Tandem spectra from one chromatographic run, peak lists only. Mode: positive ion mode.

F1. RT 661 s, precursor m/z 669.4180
669.419, 100
226.952, 11
216.925, 9
158.961, 6

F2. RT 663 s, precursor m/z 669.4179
669.418, 100
226.952, 12
216.926, 6
161.019, 5
158.964, 4
90.977, 4

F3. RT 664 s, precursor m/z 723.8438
685.432, 100
686.432, 41
226.953, 18
216.925, 16
389.254, 13
447.297, 12
218.919, 10
496.322, 9
158.963, 9
90.976, 8

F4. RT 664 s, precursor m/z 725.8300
725.828, 100
685.438, 10
226.952, 5
686.435, 4
216.922, 2
496.336, 2
685.377, 2
621.420, 2
467.299, 2
438.778, 2
90.977, 1
687.436, 1
525.850, 1
158.963, 1
447.286, 1
612.418, 1

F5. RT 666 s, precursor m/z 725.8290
725.828, 100
685.436, 14
686.441, 6
216.920, 4
218.923, 3
226.952, 3
158.962, 3
438.789, 2
525.345, 2
438.287, 2
447.288, 1
467.811, 1
409.264, 1
724.313, 1
679.452, 1
206.896, 1

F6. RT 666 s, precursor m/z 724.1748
685.440, 100
686.439, 32
158.966, 16
409.766, 13
438.295, 12
226.950, 11
467.818, 11
720.503, 9
216.921, 9
467.317, 8

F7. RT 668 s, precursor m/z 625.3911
622.029, 100
625.394, 31
623.031, 23
540.006, 11
477.990, 5
558.019, 5
393.969, 4
475.993, 4
541.001, 3
331.954, 3
415.970, 2
455.987, 2

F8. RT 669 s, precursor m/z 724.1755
685.437, 100
686.440, 69
226.955, 48
467.811, 22
563.376, 18
525.347, 17

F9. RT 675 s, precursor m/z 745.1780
745.175, 100
216.921, 12
725.832, 10
158.964, 9
226.949, 6

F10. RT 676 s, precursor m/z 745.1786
745.175, 100
216.922, 6
409.273, 4
438.287, 4
226.950, 4
496.820, 3
725.838, 3
438.785, 2
737.499, 2

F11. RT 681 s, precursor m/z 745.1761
745.175, 100
226.950, 3
447.297, 2
554.369, 2
736.800, 1
216.920, 1
90.974, 1
409.255, 1

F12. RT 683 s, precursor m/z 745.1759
745.176, 100
438.290, 4
467.306, 3
409.266, 3
226.948, 2
496.828, 2
371.230, 2
175.133, 2
525.345, 2
90.978, 2
554.372, 2
216.918, 1
389.248, 1
117.094, 1
186.121, 1

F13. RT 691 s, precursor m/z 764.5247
764.523, 100
226.953, 19
745.183, 7
158.966, 6
559.531, 4

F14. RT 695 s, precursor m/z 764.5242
764.523, 100
226.951, 6
467.307, 3
117.091, 2
90.975, 2
554.870, 2
216.922, 2
525.351, 1

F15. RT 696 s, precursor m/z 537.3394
537.340, 100
282.278, 25
283.283, 7
299.306, 6
281.294, 5
499.278, 2
535.360, 2

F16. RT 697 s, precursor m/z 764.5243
764.523, 100
226.949, 5
554.376, 2
496.833, 2
583.899, 2
467.315, 2

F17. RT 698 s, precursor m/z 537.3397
537.340, 100
282.279, 28
299.306, 10
281.295, 7
283.282, 7
256.261, 5
158.960, 3
535.321, 3
161.020, 3

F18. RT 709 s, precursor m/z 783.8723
783.872, 100
714.451, 4
781.179, 4

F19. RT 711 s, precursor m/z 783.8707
783.872, 100
781.184, 4
764.538, 4
187.033, 3
612.907, 3

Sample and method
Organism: Homo sapiens
MS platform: maXis
Preparation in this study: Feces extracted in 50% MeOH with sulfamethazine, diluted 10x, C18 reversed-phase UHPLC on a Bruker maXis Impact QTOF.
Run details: material: feces; treatment: with buffer; extract: 50% methanol; clinical group: HIV infection with opioid and methamphetamine addiction; method: C18 RP-UHPLC, Bruker maXis Impact
Title: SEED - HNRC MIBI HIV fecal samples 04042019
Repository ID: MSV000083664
